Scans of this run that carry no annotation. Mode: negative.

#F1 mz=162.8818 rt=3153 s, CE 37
• 126.9048   100
• 121.1157   15
• 59.0413   14
• 77.0744   11

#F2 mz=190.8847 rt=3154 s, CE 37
• 190.8850   100
• 174.8899   34
• 93.0876   1
• 187.9320   1

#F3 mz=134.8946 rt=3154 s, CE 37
• 134.8948   100
• 99.9257   3
• 59.9028   2
• 55.9874   2
• 55.0285   2

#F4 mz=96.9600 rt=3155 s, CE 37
• 96.9600   100
• 79.9573   5
• 78.9587   3
• 72.0482   3

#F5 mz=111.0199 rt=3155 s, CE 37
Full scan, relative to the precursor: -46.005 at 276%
• 111.0201   100
• 59.1999   45
• 88.4025   43
• 93.2400   43
• 75.8818   42

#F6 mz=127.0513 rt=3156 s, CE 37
• 126.9051   100

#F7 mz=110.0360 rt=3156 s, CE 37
• 72.5538   100
• 91.5499   70
• 72.6488   67
• 81.0681   61
• 51.7609   54
• 60.3742   54

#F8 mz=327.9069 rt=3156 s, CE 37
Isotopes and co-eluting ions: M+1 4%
• 126.9052   100

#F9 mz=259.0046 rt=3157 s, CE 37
• 75.0089   100
• 112.9858   47
• 68.9955   39
• 237.0291   26

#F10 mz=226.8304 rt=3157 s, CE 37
• 226.8306   100
• 99.9259   74

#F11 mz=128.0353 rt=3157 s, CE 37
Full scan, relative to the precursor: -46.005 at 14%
• 128.0356   100
• 72.3571   15
• 74.8077   10
• 65.6850   10
• 118.2956   10

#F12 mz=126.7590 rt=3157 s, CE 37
• 126.9051   100
• 126.7566   1
• 127.0485   1

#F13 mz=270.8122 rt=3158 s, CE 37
• 126.9051   100

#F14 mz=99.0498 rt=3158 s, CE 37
• 82.9542   100
• 99.0482   33

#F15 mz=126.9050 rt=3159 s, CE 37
• 126.9051   100
• 70.9879   1

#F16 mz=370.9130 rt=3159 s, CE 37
• 126.9050   100

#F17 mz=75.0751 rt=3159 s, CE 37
• 72.9932   100
• 75.0751   26

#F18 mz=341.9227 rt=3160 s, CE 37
• 126.9052   100

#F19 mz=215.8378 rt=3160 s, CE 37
• 215.8379   100
• 126.9051   46
• 99.9258   2
• 120.0645   2

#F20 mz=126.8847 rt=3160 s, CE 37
• 126.9051   100

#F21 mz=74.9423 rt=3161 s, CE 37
• 72.9932   100

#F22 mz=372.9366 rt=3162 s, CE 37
• 126.9051   100

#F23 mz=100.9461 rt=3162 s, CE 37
• 100.9460   100
• 84.9511   4

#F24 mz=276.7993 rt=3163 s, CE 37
• 126.9051   100
• 276.7992   70
• 60.0575   4
• 250.2275   4

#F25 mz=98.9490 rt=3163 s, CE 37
• 98.9491   100
• 82.9542   4

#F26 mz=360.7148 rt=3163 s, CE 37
• 360.7154   100
• 126.9052   85
• 293.3305   3
• 220.0875   3
• 310.2964   3
• 67.0859   3

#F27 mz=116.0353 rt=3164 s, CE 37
• 89.0143   100
• 116.0346   21
• 75.9496   15
• 93.0333   14

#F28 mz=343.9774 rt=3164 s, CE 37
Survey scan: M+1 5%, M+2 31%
• 98.9491   100
• 126.9055   4

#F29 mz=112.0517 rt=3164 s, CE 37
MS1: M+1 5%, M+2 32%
• 112.0521   100
• 71.2885   18
• 71.2926   15
• 92.5203   10

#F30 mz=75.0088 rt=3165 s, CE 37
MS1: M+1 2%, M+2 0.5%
• 75.0087   100
• 72.9931   6

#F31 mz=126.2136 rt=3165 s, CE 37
• 72.3521   100
• 98.2948   88
• 73.8906   69
• 99.8835   68

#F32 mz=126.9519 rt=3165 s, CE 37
• 126.9051   100
• 127.0514   1

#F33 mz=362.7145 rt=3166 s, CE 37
• 362.7152   100
• 126.9053   63
• 183.0660   4
• 133.9001   4

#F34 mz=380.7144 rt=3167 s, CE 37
• 126.9051   100
• 380.7151   12

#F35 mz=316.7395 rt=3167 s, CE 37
• 316.7400   100
• 126.9052   24
• 72.3574   4
• 180.4571   2
• 93.4366   2
• 218.1488   2
• 72.4424   2
• 66.6269   2
• 114.4741   2

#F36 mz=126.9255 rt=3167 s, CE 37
• 126.9051   100
• 127.0514   1

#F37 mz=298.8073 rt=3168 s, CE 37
• 126.9051   100
• 72.3562   13
• 255.1236   9
• 152.8035   8
• 98.3600   7
• 91.3750   7
• 154.2905   6
• 53.6920   6
• 69.3980   6

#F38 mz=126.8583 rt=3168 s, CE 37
• 126.9052   100

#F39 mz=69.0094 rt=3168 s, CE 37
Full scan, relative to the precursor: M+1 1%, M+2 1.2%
• 69.0095   100
• 54.1006   5
• 67.0040   5
• 59.3512   5
• 50.8501   4

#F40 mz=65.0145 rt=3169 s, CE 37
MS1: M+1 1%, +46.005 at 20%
• 65.0145   100
• 51.9229   1

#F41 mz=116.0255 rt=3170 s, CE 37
• 116.0254   100
• 89.0145   72
• 64.3553   8
• 97.0332   7

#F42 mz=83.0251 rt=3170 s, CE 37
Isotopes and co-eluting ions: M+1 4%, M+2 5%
• 83.0252   100
• 61.3822   2
• 53.4911   2

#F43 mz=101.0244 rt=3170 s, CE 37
• 84.9512   100

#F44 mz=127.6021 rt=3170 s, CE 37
• 105.0178   100
• 55.0018   84

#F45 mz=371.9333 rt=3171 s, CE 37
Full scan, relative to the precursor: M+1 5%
• 126.9052   100

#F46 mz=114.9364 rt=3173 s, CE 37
• 114.9363   100
• 74.1203   2
• 95.0549   2
• 92.2546   2

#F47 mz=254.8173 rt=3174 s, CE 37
• 126.9051   100
• 254.8177   11

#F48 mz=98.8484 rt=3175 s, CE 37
• 82.9542   100

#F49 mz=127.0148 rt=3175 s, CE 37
• 126.9051   100

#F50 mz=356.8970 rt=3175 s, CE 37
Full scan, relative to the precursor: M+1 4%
• 126.9051   100

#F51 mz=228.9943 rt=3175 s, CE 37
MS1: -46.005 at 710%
• 101.9241   100
• 85.0299   19
• 164.1569   17
• 126.8925   15
• 80.1007   13

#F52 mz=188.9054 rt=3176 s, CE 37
• 65.4162   100
• 55.9603   98
• 142.4121   98
• 184.4482   97
• 86.5596   96
• 67.1504   90
• 55.2155   84

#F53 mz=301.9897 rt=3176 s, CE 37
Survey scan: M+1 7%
• 126.9050   100

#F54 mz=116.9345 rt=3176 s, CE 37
• 116.9360   100
• 73.0295   81
• 99.9259   49
• 90.0099   24
• 72.1031   13

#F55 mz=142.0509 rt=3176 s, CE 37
• 75.2824   100
• 104.6117   99
• 142.0515   99
• 126.2131   92
• 52.2844   83

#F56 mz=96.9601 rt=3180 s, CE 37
• 96.9601   100
• 71.2080   12
• 79.9575   5
• 78.9592   3
• 58.7700   2
• 87.4997   2
• 74.5824   2
• 84.3635   2

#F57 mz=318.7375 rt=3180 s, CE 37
• 318.7379   100
• 126.9053   18
• 72.9544   4
• 152.9647   3

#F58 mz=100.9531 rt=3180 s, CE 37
• 84.9512   100

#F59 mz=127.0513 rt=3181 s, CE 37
• 126.9051   100

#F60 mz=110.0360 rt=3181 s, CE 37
• 71.7065   100
• 58.0297   43
• 54.5059   39
• 53.5086   33
• 76.3158   27
• 77.2601   25

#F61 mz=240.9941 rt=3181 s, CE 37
• 75.0089   100
• 162.1171   9
• 165.0950   8
• 56.0185   6

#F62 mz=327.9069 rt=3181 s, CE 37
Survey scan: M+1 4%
• 126.9052   100

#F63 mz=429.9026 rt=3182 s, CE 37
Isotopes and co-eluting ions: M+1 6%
• 126.9051   100

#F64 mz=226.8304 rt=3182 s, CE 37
• 226.8304   100
• 99.9258   63

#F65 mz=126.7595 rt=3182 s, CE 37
• 126.9050   100
• 127.0512   1

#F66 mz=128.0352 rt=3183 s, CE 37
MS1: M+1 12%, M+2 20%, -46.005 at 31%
• 128.0351   100
• 81.6795   12
• 61.3897   11
• 64.7622   11
• 116.1355   11

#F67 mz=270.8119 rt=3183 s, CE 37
• 126.9051   100
• 270.8120   3

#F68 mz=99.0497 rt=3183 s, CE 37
• 82.9542   100

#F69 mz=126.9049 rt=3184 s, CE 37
• 126.9050   100
• 70.9864   1

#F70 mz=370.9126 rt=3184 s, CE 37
• 126.9050   100
• 71.4629   18
• 124.2835   4
• 271.3106   4

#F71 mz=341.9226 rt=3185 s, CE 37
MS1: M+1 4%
• 126.9050   100

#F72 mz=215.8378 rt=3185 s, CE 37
• 215.8377   100
• 126.9051   42
• 101.0134   2
• 81.1143   1

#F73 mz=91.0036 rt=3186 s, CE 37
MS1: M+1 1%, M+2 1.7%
• 78.5661   100
• 52.8865   86
• 65.3412   85

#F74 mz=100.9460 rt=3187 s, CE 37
• 100.9461   100
• 84.9512   4
• 70.9795   1

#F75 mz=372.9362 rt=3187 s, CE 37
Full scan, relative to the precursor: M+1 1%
• 126.9051   100

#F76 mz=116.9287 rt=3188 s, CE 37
• 73.0297   100
• 116.9283   66
• 71.0430   55
• 99.9259   51
• 90.0096   14

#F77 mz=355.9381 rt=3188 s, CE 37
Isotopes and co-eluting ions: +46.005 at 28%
• 126.9052   100
• 207.6410   6
• 55.4672   5
• 342.0941   5
• 285.7391   5
• 81.8555   5
• 51.4448   5
• 52.5103   4

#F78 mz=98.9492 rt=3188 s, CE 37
• 98.9491   100
• 82.9542   4
• 71.0942   1

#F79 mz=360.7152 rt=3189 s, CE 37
• 360.7155   100
• 126.9051   55
• 339.3450   5
• 294.8384   4

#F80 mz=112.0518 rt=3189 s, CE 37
• 112.0514   100
• 71.2879   16
• 71.2920   14
• 97.3894   10
• 77.3756   9
• 104.8653   8
• 68.6345   8
• 56.8887   7
• 78.2862   7
• 52.4439   7

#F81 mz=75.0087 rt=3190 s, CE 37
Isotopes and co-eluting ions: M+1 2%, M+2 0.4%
• 75.0088   100
• 72.9931   7

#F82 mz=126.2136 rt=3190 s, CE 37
• 126.2103   100
• 72.3519   61
• 117.4505   38
• 63.2541   34
• 65.8260   33
• 95.5226   32

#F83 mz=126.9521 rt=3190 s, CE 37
• 126.9051   100

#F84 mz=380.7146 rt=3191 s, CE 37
• 126.9051   100
• 380.7150   12

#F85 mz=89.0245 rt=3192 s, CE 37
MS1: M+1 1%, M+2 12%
• 89.0246   100
• 71.2203   39
• 53.8595   8

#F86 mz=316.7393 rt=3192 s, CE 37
• 316.7397   100
• 126.9051   21
• 71.0185   12
• 245.2131   2
• 128.8495   2

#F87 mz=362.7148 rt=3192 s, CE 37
• 362.7151   100
• 126.9051   71
• 154.3761   5
• 112.8711   4
• 113.1579   4

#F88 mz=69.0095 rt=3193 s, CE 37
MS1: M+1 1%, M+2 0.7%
• 69.0094   100
• 51.0067   4
• 67.3043   4
• 63.6068   4
• 65.3535   4

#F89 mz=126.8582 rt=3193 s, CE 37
• 126.9051   100
• 127.0500   1

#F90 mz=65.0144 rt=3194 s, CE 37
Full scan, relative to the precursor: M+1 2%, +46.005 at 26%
• 65.0145   100
• 64.0067   6
• 63.8839   1

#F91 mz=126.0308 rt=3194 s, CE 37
• 126.0314   100
• 72.7737   29
• 58.8460   25
• 57.3461   24
• 50.6495   24
• 118.5313   24
• 109.1273   23
• 53.1708   21

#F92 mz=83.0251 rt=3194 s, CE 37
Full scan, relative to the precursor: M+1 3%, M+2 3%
• 83.0251   100
• 72.7321   3
• 53.4250   2
• 66.8607   2

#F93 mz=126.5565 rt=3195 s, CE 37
• 126.9051   100
• 127.0490   1

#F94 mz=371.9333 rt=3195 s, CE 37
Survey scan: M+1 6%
• 126.9052   100

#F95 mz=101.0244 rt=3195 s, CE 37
• 84.9513   100

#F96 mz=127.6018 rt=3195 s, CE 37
• 91.5176   100
• 59.8321   100
• 86.7719   97
• 50.4736   93
• 104.3132   90

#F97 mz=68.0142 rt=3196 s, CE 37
• 68.0141   100
• 50.0033   73
• 63.4347   3
• 63.7404   3
• 63.6844   3

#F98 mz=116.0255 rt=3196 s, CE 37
• 116.0254   100
• 89.0146   85
• 81.7933   11
• 106.5137   10
• 68.4558   9

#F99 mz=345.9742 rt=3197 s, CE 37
• 100.9462   100
• 72.2287   15
• 189.6616   9
• 200.4363   9
• 149.2455   9
• 116.5273   8
• 154.1707   8

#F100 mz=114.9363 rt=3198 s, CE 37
• 114.9364   100
• 73.0409   2
• 62.9599   2
• 79.0022   2

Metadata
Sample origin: Mus musculus
Acquired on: Thermo Q Exactive Plus Orbitrap
Run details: genotype: GLS2 knockout; time: 60 min after glutamine; material: primary hepatocytes; treatment: 5 mM glutamine resupply after glutamine-free medium; chromatography: Other; HILICpak VT50 2D column (150 mm x 2.0 mm, 5 µm particle size, Shodex, Japan)
Data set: GLS2KO vs WT mouse hepatocytes
Accession: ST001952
